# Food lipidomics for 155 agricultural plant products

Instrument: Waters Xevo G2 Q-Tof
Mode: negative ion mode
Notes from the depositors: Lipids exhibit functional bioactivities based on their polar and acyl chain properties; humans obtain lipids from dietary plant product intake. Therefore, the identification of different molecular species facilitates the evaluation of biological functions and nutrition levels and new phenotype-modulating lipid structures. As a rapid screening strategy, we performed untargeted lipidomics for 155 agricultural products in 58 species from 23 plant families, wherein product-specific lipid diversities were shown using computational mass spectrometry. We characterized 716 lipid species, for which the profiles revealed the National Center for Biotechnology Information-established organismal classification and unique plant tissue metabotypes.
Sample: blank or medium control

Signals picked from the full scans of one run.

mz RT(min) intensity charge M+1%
299.202 3.64 3.1e2 - -
122.033 3.64 2.7e2 - -
142.876 3.64 3.4e2 - -
695.458 3.65 4.1e2 - -
430.625 3.65 2.9e2 - -
320.721 3.65 4.8e2 - -
123.057 3.67 1.6e2 - -
223.841 3.67 2.9e2 - -
137.007 3.67 1.2e2 - -
191.024 3.67 3.3e2 - -
201.804 3.67 1.3e2 - -
324.721 3.68 3.4e2 - -
124.054 3.68 2.5e2 - -
189.859 3.68 3.7e2 - -
257.814 3.68 3.2e2 - -
695.476 3.68 2.3e2 - -
318.720 3.68 2.0e2 - -
243.902 3.70 2.5e2 - -
130.037 3.70 1.9e2 - -
191.019 3.70 2.4e2 - -
107.024 3.70 3.3e2 - -
263.893 3.71 5.1e2 - -
168.882 3.71 2.2e2 - -
320.714 3.72 4.8e2 - -
142.880 3.72 3.5e2 - -
191.017 3.72 3.2e2 - -
669.452 3.72 4.3e2 - -
243.897 3.72 2.8e2 - -
299.201 3.74 3.5e2 - -
303.942 3.75 3.4e2 - -
214.876 3.75 1.9e2 - -
299.863 3.75 2.0e2 - -
146.878 3.76 3.3e2 - -
123.052 3.76 2.5e2 - -
167.878 3.76 2.0e2 - -
164.841 3.76 1.4e2 - -
106.039 3.76 2.0e2 - -
106.040 3.77 1.7e2 - -
299.868 3.78 1.8e2 - -
836.515 3.78 2.3e2 - -
286.755 3.78 1.8e2 - -
110.042 3.79 1.3e2 - -
261.895 3.80 4.0e2 - -
223.835 3.81 2.3e2 - -
146.967 3.81 1.8e2 - -
201.803 3.81 1.7e2 - -
144.881 3.82 5.1e2 - -
187.861 3.82 2.9e2 - -
146.874 3.82 2.2e2 - -
318.720 3.82 2.8e2 - -
214.882 3.82 1.6e2 - -
199.805 3.83 5.1e2 - -
189.857 3.83 3.1e2 - -
146.964 3.83 2.7e2 - -
148.050 3.83 2.7e2 - -
157.050 3.84 1.3e2 - -
139.006 3.85 2.3e2 - -
299.868 3.85 1.7e2 - -
263.883 3.85 1.6e2 - -
143.865 3.85 3.0e2 - -
320.717 3.87 4.9e2 - -
189.864 3.87 2.6e2 - -
134.034 3.87 2.1e2 - -
191.017 3.87 2.4e2 - -
199.806 3.88 5.5e2 - -
695.455 3.88 1.5e2 - -
119.946 3.88 1.3e2 - -
299.202 3.89 5.6e2 - -
181.938 3.89 3.9e2 - -
164.835 3.89 3.1e2 - -
243.901 3.89 2.6e2 - -
245.892 3.89 1.6e2 - -
168.886 3.89 1.3e2 - -
121.038 3.90 3.3e2 - -
324.707 3.90 2.1e2 - -
199.801 3.91 4.9e2 - -
188.853 3.91 1.7e2 - -
139.009 3.92 2.0e2 - -
137.037 3.92 1.9e2 - -
261.892 3.93 5.3e2 - -
318.712 3.93 2.1e2 - -
187.858 3.93 4.3e2 - -
122.036 3.93 2.3e2 - -
106.041 3.94 1.9e2 - -
129.018 3.95 1.7e2 - -
299.864 3.96 2.5e2 - -
164.840 3.96 1.9e2 - -
697.487 3.96 1.8e2 - -
119.024 3.96 1.7e2 - -
671.470 3.97 3.0e2 - -
142.881 3.97 5.6e2 - -
263.887 3.97 2.6e2 - -
168.885 3.97 1.6e2 - -
134.036 3.97 2.2e2 - -
137.004 3.97 2.0e2 - -
182.834 3.98 3.4e2 - -
142.886 3.98 1.7e2 - -
189.859 3.99 2.7e2 - -
146.967 3.99 2.4e2 - -
299.194 3.99 1.5e2 - -
